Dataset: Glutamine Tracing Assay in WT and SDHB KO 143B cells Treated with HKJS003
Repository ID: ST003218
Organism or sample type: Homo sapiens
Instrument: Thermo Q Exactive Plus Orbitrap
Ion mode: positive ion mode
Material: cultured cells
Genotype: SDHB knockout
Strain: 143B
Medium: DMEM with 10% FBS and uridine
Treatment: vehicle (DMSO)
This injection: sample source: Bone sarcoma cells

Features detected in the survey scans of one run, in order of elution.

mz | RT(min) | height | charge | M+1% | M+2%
315.188 | 12.42 | 5.0e4 | - | - | -
173.129 | 12.42 | 4.2e4 | - | - | -
127.123 | 12.42 | 3.7e4 | - | - | -
185.069 | 12.42 | 3.2e4 | - | - | -
183.138 | 12.42 | 3.1e4 | - | - | -
170.154 | 12.42 | 2.9e4 | - | - | -
85.065 | 12.42 | 2.7e4 | - | - | -
251.160 | 12.44 | 1.2e5 | - | - | -
250.051 | 12.44 | 1.1e5 | - | - | -
303.214 | 12.44 | 8.3e4 | - | - | -
267.059 | 12.44 | 6.1e4 | - | - | -
399.145 | 12.44 | 5.8e4 | - | - | -
185.184 | 12.44 | 4.2e4 | - | - | -
363.046 | 12.44 | 3.9e4 | - | - | -
226.177 | 12.44 | 3.6e4 | - | - | -
207.051 | 12.44 | 3.5e4 | - | - | -
333.300 | 12.44 | 3.0e4 | - | - | -
218.186 | 12.47 | 2.8e5 | - | - | -
350.072 | 12.47 | 9.5e4 | - | - | -
143.118 | 12.47 | 5.4e4 | - | - | -
276.071 | 12.47 | 4.5e4 | - | - | -
167.082 | 12.47 | 4.2e4 | - | - | -
214.099 | 12.47 | 4.1e4 | - | - | -
429.279 | 12.47 | 3.0e4 | - | - | -
377.162 | 12.47 | 2.9e4 | - | - | -
155.082 | 12.47 | 2.7e4 | - | - | -
329.101 | 12.49 | 5.6e4 | - | - | -
760.221 | 12.49 | 4.4e4 | - | - | -
220.170 | 12.49 | 4.1e4 | - | - | -
188.129 | 12.49 | 4.0e4 | - | - | -
325.087 | 12.49 | 4.0e4 | - | - | -
74.077 | 12.49 | 2.4e4 | - | - | -
137.065 | 12.51 | 4.2e5 | - | - | -
304.066 | 12.51 | 1.6e5 | - | - | -
327.094 | 12.51 | 1.4e5 | - | - | -
349.076 | 12.51 | 1.3e5 | - | - | -
331.108 | 12.51 | 1.2e5 | - | - | -
328.090 | 12.51 | 1.1e5 | - | - | -
353.089 | 12.51 | 1.0e5 | - | - | -
468.183 | 12.51 | 7.3e4 | - | - | -
332.104 | 12.51 | 6.7e4 | - | - | -
286.056 | 12.51 | 5.1e4 | - | - | -
348.073 | 12.51 | 4.2e4 | - | - | -
182.118 | 12.51 | 4.1e4 | - | - | -
249.067 | 12.51 | 3.9e4 | - | - | -
108.057 | 12.51 | 2.6e4 | - | - | -
95.061 | 12.54 | 3.3e5 | - | - | -
367.135 | 12.54 | 3.1e5 | 1 | 17 | -
366.041 | 12.54 | 2.2e5 | - | - | -
360.033 | 12.54 | 1.5e5 | - | - | -
174.113 | 12.54 | 4.5e4 | - | - | -
200.201 | 12.54 | 4.3e4 | - | - | -
107.086 | 12.54 | 3.7e4 | - | - | -
377.229 | 12.54 | 3.6e4 | - | - | -
149.096 | 12.54 | 3.4e4 | - | - | -
133.102 | 12.54 | 3.3e4 | - | - | -
388.022 | 12.56 | 5.5e4 | - | - | -
326.091 | 12.56 | 4.5e4 | - | - | -
237.185 | 12.56 | 4.2e4 | - | - | -
382.015 | 12.56 | 4.1e4 | - | - | -
177.091 | 12.56 | 3.8e4 | - | - | -
122.060 | 12.56 | 3.2e4 | - | - | -
227.201 | 12.59 | 3.8e4 | - | - | -
239.164 | 12.59 | 3.3e4 | - | - | -
311.295 | 12.59 | 2.7e4 | - | - | -
134.072 | 12.59 | 2.6e4 | - | - | -
197.117 | 12.59 | 2.5e4 | - | - | -
255.098 | 12.61 | 1.7e5 | - | - | -
137.054 | 12.61 | 1.2e5 | - | - | -
216.632 | 12.61 | 5.6e4 | - | - | -
163.123 | 12.61 | 4.1e4 | - | - | -
244.191 | 12.61 | 3.9e4 | - | - | -
172.112 | 12.61 | 3.6e4 | - | - | -
289.274 | 12.61 | 3.6e4 | - | - | -
247.179 | 12.61 | 3.3e4 | - | - | -
313.176 | 12.61 | 3.2e4 | - | - | -
137.078 | 12.63 | 2.9e5 | - | - | -
137.059 | 12.63 | 1.4e5 | - | - | -
137.123 | 12.63 | 1.0e5 | - | - | -
144.066 | 12.63 | 4.8e4 | - | - | -
432.257 | 12.63 | 4.5e4 | - | - | -
97.040 | 12.63 | 4.1e4 | - | - | -
147.078 | 12.63 | 4.1e4 | - | - | -
333.300 | 12.63 | 3.7e4 | - | - | -
192.175 | 12.63 | 3.5e4 | - | - | -
133.080 | 12.63 | 3.4e4 | - | - | -
135.081 | 12.66 | 4.0e4 | - | - | -
258.206 | 12.66 | 3.6e4 | - | - | -
157.994 | 12.66 | 3.3e4 | - | - | -
94.066 | 12.68 | 3.4e5 | - | - | -
93.057 | 12.68 | 8.4e4 | - | - | -
300.892 | 12.68 | 5.0e4 | - | - | -
186.124 | 12.68 | 4.4e4 | - | - | -
97.085 | 12.68 | 4.0e4 | - | - | -
175.090 | 12.68 | 3.3e4 | - | - | -
184.133 | 12.71 | 4.6e4 | - | - | -
131.165 | 12.71 | 3.8e4 | - | - | -
74.118 | 12.71 | 3.1e4 | - | - | -
170.154 | 12.71 | 3.0e4 | - | - | -
239.201 | 12.71 | 3.0e4 | - | - | -
160.133 | 12.73 | 4.6e4 | - | - | -
164.071 | 12.73 | 3.7e4 | - | - | -
119.061 | 12.75 | 5.1e4 | - | - | -
216.160 | 12.75 | 4.5e4 | - | - | -
420.332 | 12.75 | 2.9e4 | - | - | -
128.954 | 12.78 | 4.0e5 | - | - | -
137.086 | 12.78 | 1.1e5 | - | - | -
137.049 | 12.78 | 1.1e5 | - | - | -
137.057 | 12.78 | 9.9e4 | - | - | -
91.055 | 12.78 | 7.8e4 | - | - | -
175.109 | 12.78 | 6.6e4 | - | - | -
133.076 | 12.78 | 5.3e4 | - | - | -
111.044 | 12.78 | 2.7e4 | - | - | -
125.060 | 12.78 | 2.5e4 | - | - | -
137.088 | 12.80 | 1.4e5 | - | - | -
159.100 | 12.80 | 3.8e4 | - | - | -
167.093 | 12.80 | 3.5e4 | - | - | -
163.033 | 12.80 | 2.5e4 | - | - | -
137.080 | 12.83 | 1.3e5 | - | - | -
714.892 | 12.83 | 7.7e4 | - | - | -
107.967 | 12.85 | 3.3e4 | - | - | -
160.097 | 12.85 | 3.1e4 | - | - | -
117.139 | 12.85 | 3.1e4 | - | - | -
389.346 | 12.85 | 2.8e4 | - | - | -
267.196 | 12.85 | 2.7e4 | - | - | -
158.093 | 12.87 | 1.9e5 | - | - | -
219.109 | 12.87 | 1.9e5 | - | - | -
130.098 | 12.87 | 1.6e5 | - | - | -
175.125 | 12.87 | 8.5e4 | - | - | -
238.115 | 12.87 | 6.2e4 | - | - | -
240.143 | 12.87 | 3.7e4 | - | - | -
133.105 | 12.87 | 3.2e4 | - | - | -
192.102 | 12.87 | 2.7e4 | - | - | -
179.090 | 12.90 | 6.1e4 | - | - | -
118.091 | 12.90 | 5.4e4 | - | - | -
130.164 | 12.90 | 4.9e4 | - | - | -
213.075 | 12.90 | 4.2e4 | - | - | -
144.066 | 12.90 | 4.0e4 | - | - | -
114.055 | 12.90 | 3.2e4 | - | - | -
201.160 | 12.90 | 3.0e4 | - | - | -
180.138 | 12.92 | 3.2e4 | - | - | -
90.093 | 12.92 | 2.8e4 | - | - | -
125.096 | 12.92 | 2.7e4 | - | - | -
714.725 | 12.95 | 5.1e4 | - | - | -
157.108 | 12.95 | 4.1e4 | - | - | -
129.114 | 12.95 | 3.9e4 | - | - | -
192.062 | 12.95 | 2.5e4 | - | - | -
176.116 | 12.97 | 3.1e5 | - | - | -
317.060 | 12.97 | 6.2e4 | - | - | -
386.207 | 12.97 | 4.1e4 | - | - | -
208.133 | 12.97 | 4.0e4 | - | - | -
161.096 | 12.97 | 3.4e4 | - | - | -
180.045 | 12.97 | 3.4e4 | - | - | -
372.035 | 12.97 | 2.8e4 | - | - | -
238.952 | 12.97 | 2.8e4 | - | - | -
70.066 | 13.00 | 2.2e5 | - | - | -
219.083 | 13.00 | 1.9e5 | - | - | -
175.111 | 13.00 | 1.2e5 | - | - | -
122.060 | 13.00 | 3.2e4 | - | - | -
172.112 | 13.00 | 2.8e4 | - | - | -
116.053 | 13.02 | 3.8e4 | - | - | -
193.122 | 13.02 | 2.8e4 | - | - | -
200.201 | 13.02 | 2.4e4 | - | - | -
133.105 | 13.04 | 4.7e4 | - | - | -
167.118 | 13.04 | 4.2e4 | - | - | -
258.939 | 13.04 | 3.8e4 | - | - | -
145.170 | 13.04 | 3.6e4 | - | - | -
242.999 | 13.04 | 3.3e4 | - | - | -
145.142 | 13.04 | 2.3e4 | - | - | -
158.922 | 13.07 | 4.3e4 | - | - | -
152.082 | 13.07 | 4.0e4 | - | - | -
196.126 | 13.07 | 3.3e4 | - | - | -
400.244 | 13.07 | 3.2e4 | - | - | -
117.139 | 13.09 | 3.5e4 | - | - | -
138.103 | 13.09 | 3.4e4 | - | - | -
150.128 | 13.09 | 2.9e4 | - | - | -
201.160 | 13.09 | 2.0e4 | - | - | -
118.091 | 13.12 | 5.1e4 | - | - | -
206.055 | 13.12 | 3.9e4 | - | - | -
225.185 | 13.12 | 2.9e4 | - | - | -
289.274 | 13.14 | 3.5e4 | - | - | -
127.076 | 13.14 | 3.3e4 | - | - | -
142.142 | 13.14 | 3.0e4 | - | - | -
96.056 | 13.14 | 2.3e4 | - | - | -
218.984 | 13.16 | 3.8e4 | - | - | -
526.432 | 13.16 | 3.6e4 | - | - | -
126.055 | 13.16 | 3.6e4 | - | - | -
97.085 | 13.19 | 3.7e4 | - | - | -
163.123 | 13.19 | 3.7e4 | - | - | -
125.096 | 13.19 | 3.4e4 | - | - | -
420.332 | 13.19 | 3.1e4 | - | - | -
248.237 | 13.19 | 2.9e4 | - | - | -
340.884 | 13.19 | 2.7e4 | - | - | -
91.055 | 13.21 | 6.0e4 | - | - | -
130.164 | 13.21 | 4.8e4 | - | - | -
205.004 | 13.21 | 3.3e4 | - | - | -
336.087 | 13.21 | 3.2e4 | - | - | -
508.004 | 13.21 | 2.9e4 | - | - | -
191.077 | 13.21 | 2.9e4 | - | - | -
180.067 | 13.21 | 2.3e4 | - | - | -
185.184 | 13.24 | 4.1e4 | - | - | -
214.099 | 13.24 | 3.6e4 | - | - | -
358.234 | 13.24 | 3.0e4 | - | - | -
127.123 | 13.24 | 2.8e4 | - | - | -
128.954 | 13.26 | 4.5e5 | - | - | -
167.082 | 13.26 | 3.3e4 | - | - | -
181.015 | 13.26 | 2.8e4 | - | - | -
228.171 | 13.26 | 2.7e4 | - | - | -
109.065 | 13.26 | 2.5e4 | - | - | -
225.149 | 13.26 | 2.3e4 | - | - | -
108.057 | 13.26 | 2.3e4 | - | - | -
137.096 | 13.26 | 2.1e4 | - | - | -
175.090 | 13.28 | 2.9e4 | - | - | -
362.985 | 13.31 | 3.0e4 | - | - | -
170.093 | 13.31 | 2.5e4 | - | - | -
570.458 | 13.31 | 2.3e4 | - | - | -
165.071 | 13.33 | 3.4e4 | - | - | -
170.154 | 13.33 | 3.1e4 | - | - | -
133.080 | 13.36 | 4.0e4 | - | - | -
210.113 | 13.36 | 2.8e4 | - | - | -
83.050 | 13.36 | 2.6e4 | - | - | -
240.143 | 13.38 | 2.7e4 | - | - | -
253.180 | 13.38 | 2.5e4 | - | - | -
311.295 | 13.41 | 3.1e4 | - | - | -
223.118 | 13.41 | 2.9e4 | - | - | -
74.106 | 13.41 | 2.9e4 | - | - | -
133.099 | 13.43 | 5.6e4 | - | - | -
88.079 | 13.43 | 3.6e4 | - | - | -
222.149 | 13.43 | 3.2e4 | - | - | -
217.950 | 13.43 | 3.1e4 | - | - | -
183.113 | 13.43 | 2.7e4 | - | - | -
283.227 | 13.43 | 2.5e4 | - | - | -
238.953 | 13.45 | 3.2e4 | - | - | -
313.176 | 13.45 | 3.0e4 | - | - | -
226.905 | 13.45 | 2.8e4 | - | - | -
198.001 | 13.45 | 2.8e4 | - | - | -
189.135 | 13.48 | 2.4e5 | - | - | -
118.082 | 13.48 | 5.3e4 | - | - | -
137.984 | 13.48 | 3.2e4 | - | - | -
311.101 | 13.48 | 2.2e4 | - | - | -
377.229 | 13.50 | 2.8e4 | - | - | -
122.081 | 13.50 | 2.5e4 | - | - | -
118.083 | 13.53 | 4.5e4 | - | - | -
110.097 | 13.53 | 3.0e4 | - | - | -
214.099 | 13.53 | 2.8e4 | - | - | -
284.889 | 13.53 | 2.7e4 | - | - | -
201.160 | 13.53 | 2.2e4 | - | - | -
132.056 | 13.55 | 2.6e4 | - | - | -
104.107 | 13.58 | 3.1e5 | - | - | -
137.082 | 13.58 | 3.0e4 | - | - | -
192.175 | 13.60 | 4.2e4 | - | - | -
127.112 | 13.60 | 2.6e4 | - | - | -
200.201 | 13.62 | 2.7e4 | - | - | -
144.077 | 13.62 | 2.3e4 | - | - | -
137.096 | 13.65 | 3.1e4 | - | - | -
193.123 | 13.65 | 3.1e4 | - | - | -
252.163 | 13.67 | 2.0e5 | 2 | 28 | -
168.946 | 13.67 | 4.1e4 | - | - | -
171.157 | 13.67 | 2.8e4 | - | - | -
117.111 | 13.67 | 2.4e4 | - | - | -
160.133 | 13.70 | 3.4e4 | - | - | -
234.918 | 13.70 | 3.0e4 | - | - | -
84.064 | 13.70 | 2.9e4 | - | - | -
206.118 | 13.70 | 2.8e4 | - | - | -
184.986 | 13.70 | 2.3e4 | - | - | -
229.236 | 13.70 | 1.9e4 | - | - | -
454.870 | 13.72 | 2.9e4 | - | - | -
239.164 | 13.72 | 2.6e4 | - | - | -
100.040 | 13.72 | 2.3e4 | - | - | -
143.118 | 13.74 | 3.5e4 | - | - | -
194.154 | 13.74 | 3.2e4 | - | - | -
155.921 | 13.74 | 3.1e4 | - | - | -
166.098 | 13.74 | 3.0e4 | - | - | -
227.128 | 13.74 | 2.4e4 | - | - | -
169.122 | 13.77 | 2.9e4 | - | - | -
340.884 | 13.77 | 2.3e4 | - | - | -
103.006 | 13.79 | 2.9e4 | - | - | -
503.319 | 13.79 | 2.5e4 | - | - | -
214.180 | 13.82 | 3.6e4 | - | - | -
222.963 | 13.82 | 2.9e4 | - | - | -
167.082 | 13.82 | 2.4e4 | - | - | -
220.206 | 13.84 | 4.0e4 | - | - | -
179.092 | 13.84 | 3.0e4 | - | - | -
300.253 | 13.84 | 2.9e4 | - | - | -
150.128 | 13.84 | 2.6e4 | - | - | -
111.021 | 13.84 | 2.5e4 | - | - | -
122.060 | 13.84 | 2.5e4 | - | - | -
117.067 | 13.84 | 2.2e4 | - | - | -
142.098 | 13.87 | 3.1e4 | - | - | -
142.142 | 13.87 | 2.9e4 | - | - | -
289.274 | 13.87 | 2.8e4 | - | - | -
389.346 | 13.87 | 2.7e4 | - | - | -
137.984 | 13.89 | 3.1e4 | - | - | -
186.124 | 13.91 | 2.8e4 | - | - | -
336.087 | 13.91 | 2.8e4 | - | - | -
153.033 | 13.91 | 2.3e4 | - | - | -
159.100 | 13.94 | 4.0e4 | - | - | -
200.128 | 13.94 | 3.9e4 | - | - | -
236.899 | 13.94 | 2.7e4 | - | - | -
148.087 | 13.94 | 2.7e4 | - | - | -
294.228 | 13.94 | 2.6e4 | - | - | -
197.117 | 13.94 | 2.5e4 | - | - | -
117.139 | 13.94 | 2.5e4 | - | - | -
88.079 | 13.96 | 4.0e4 | - | - | -
127.123 | 13.96 | 3.7e4 | - | - | -
242.999 | 13.96 | 3.3e4 | - | - | -
240.143 | 13.96 | 2.8e4 | - | - | -
172.112 | 13.96 | 2.7e4 | - | - | -
170.154 | 13.99 | 3.3e4 | - | - | -
304.176 | 13.99 | 3.1e4 | - | - | -
130.154 | 14.01 | 5.6e4 | - | - | -
133.099 | 14.01 | 4.2e4 | - | - | -
141.066 | 14.01 | 3.0e4 | - | - | -
180.067 | 14.01 | 2.8e4 | - | - | -
429.279 | 14.01 | 2.7e4 | - | - | -
198.149 | 14.01 | 2.5e4 | - | - | -
289.274 | 14.03 | 2.8e4 | - | - | -
204.923 | 14.03 | 2.7e4 | - | - | -
508.004 | 14.03 | 2.4e4 | - | - | -
177.128 | 14.03 | 2.3e4 | - | - | -
91.055 | 14.06 | 7.6e4 | - | - | -
311.295 | 14.06 | 2.8e4 | - | - | -
354.036 | 14.06 | 2.7e4 | - | - | -
74.061 | 14.08 | 4.3e5 | - | - | -
200.201 | 14.08 | 3.0e4 | - | - | -
389.346 | 14.08 | 2.3e4 | - | - | -
185.184 | 14.11 | 3.3e4 | - | - | -
377.229 | 14.11 | 2.9e4 | - | - | -
103.006 | 14.11 | 2.8e4 | - | - | -
119.040 | 14.11 | 2.4e4 | - | - | -
475.957 | 14.11 | 2.4e4 | - | - | -
122.081 | 14.11 | 2.4e4 | - | - | -
214.981 | 14.13 | 3.4e4 | - | - | -
229.236 | 14.13 | 3.0e4 | - | - | -
103.051 | 14.13 | 2.5e4 | - | - | -
180.045 | 14.16 | 3.2e4 | - | - | -
142.142 | 14.16 | 2.9e4 | - | - | -
108.058 | 14.16 | 2.8e4 | - | - | -
83.050 | 14.16 | 2.7e4 | - | - | -
160.097 | 14.16 | 2.4e4 | - | - | -
166.098 | 14.16 | 2.3e4 | - | - | -
75.103 | 14.18 | 4.0e4 | - | - | -
88.079 | 14.18 | 3.2e4 | - | - | -
178.159 | 14.20 | 2.6e4 | - | - | -
127.112 | 14.20 | 2.4e4 | - | - | -
111.044 | 14.20 | 2.3e4 | - | - | -
161.096 | 14.23 | 3.0e4 | - | - | -
137.984 | 14.23 | 2.9e4 | - | - | -
253.216 | 14.23 | 2.6e4 | - | - | -
116.962 | 14.23 | 2.5e4 | - | - | -
163.123 | 14.25 | 3.4e4 | - | - | -
97.085 | 14.25 | 3.2e4 | - | - | -
222.116 | 14.25 | 3.1e4 | - | - | -
216.123 | 14.28 | 3.2e4 | - | - | -
117.067 | 14.28 | 2.1e4 | - | - | -
358.234 | 14.30 | 3.2e4 | - | - | -
181.031 | 14.30 | 2.9e4 | - | - | -
184.986 | 14.30 | 2.2e4 | - | - | -
150.128 | 14.33 | 3.1e4 | - | - | -
226.905 | 14.33 | 3.0e4 | - | - | -
248.237 | 14.33 | 2.5e4 | - | - | -
78.956 | 14.35 | 3.2e4 | - | - | -
222.963 | 14.35 | 3.1e4 | - | - | -
116.053 | 14.35 | 3.0e4 | - | - | -
118.083 | 14.37 | 4.9e4 | - | - | -
130.155 | 14.37 | 4.3e4 | - | - | -
230.139 | 14.37 | 3.5e4 | - | - | -
159.100 | 14.37 | 3.2e4 | - | - | -
475.957 | 14.37 | 2.9e4 | - | - | -
149.133 | 14.37 | 2.1e4 | - | - | -
163.033 | 14.40 | 3.3e4 | - | - | -
153.033 | 14.40 | 3.1e4 | - | - | -
145.142 | 14.40 | 2.7e4 | - | - | -
131.165 | 14.40 | 2.7e4 | - | - | -
108.058 | 14.40 | 2.6e4 | - | - | -
199.097 | 14.40 | 2.0e4 | - | - | -
138.103 | 14.42 | 3.4e4 | - | - | -
198.185 | 14.42 | 2.3e4 | - | - | -
398.265 | 14.42 | 2.3e4 | - | - | -
400.244 | 14.45 | 3.5e4 | - | - | -
94.046 | 14.47 | 4.4e4 | - | - | -
123.092 | 14.47 | 3.1e4 | - | - | -
132.166 | 14.49 | 2.7e4 | - | - | -
208.133 | 14.52 | 3.7e4 | - | - | -
175.090 | 14.52 | 3.4e4 | - | - | -
122.060 | 14.52 | 3.1e4 | - | - | -
172.112 | 14.54 | 3.2e4 | - | - | -
220.206 | 14.54 | 2.9e4 | - | - | -
198.149 | 14.54 | 2.7e4 | - | - | -
166.098 | 14.54 | 2.6e4 | - | - | -
213.185 | 14.54 | 2.4e4 | - | - | -
198.113 | 14.57 | 3.2e4 | - | - | -
274.994 | 14.57 | 3.2e4 | - | - | -
100.040 | 14.57 | 3.0e4 | - | - | -
97.085 | 14.62 | 3.3e4 | - | - | -
114.055 | 14.62 | 3.2e4 | - | - | -
130.098 | 14.62 | 2.8e4 | - | - | -
74.105 | 14.62 | 2.8e4 | - | - | -
151.076 | 14.62 | 2.2e4 | - | - | -
526.432 | 14.62 | 2.1e4 | - | - | -
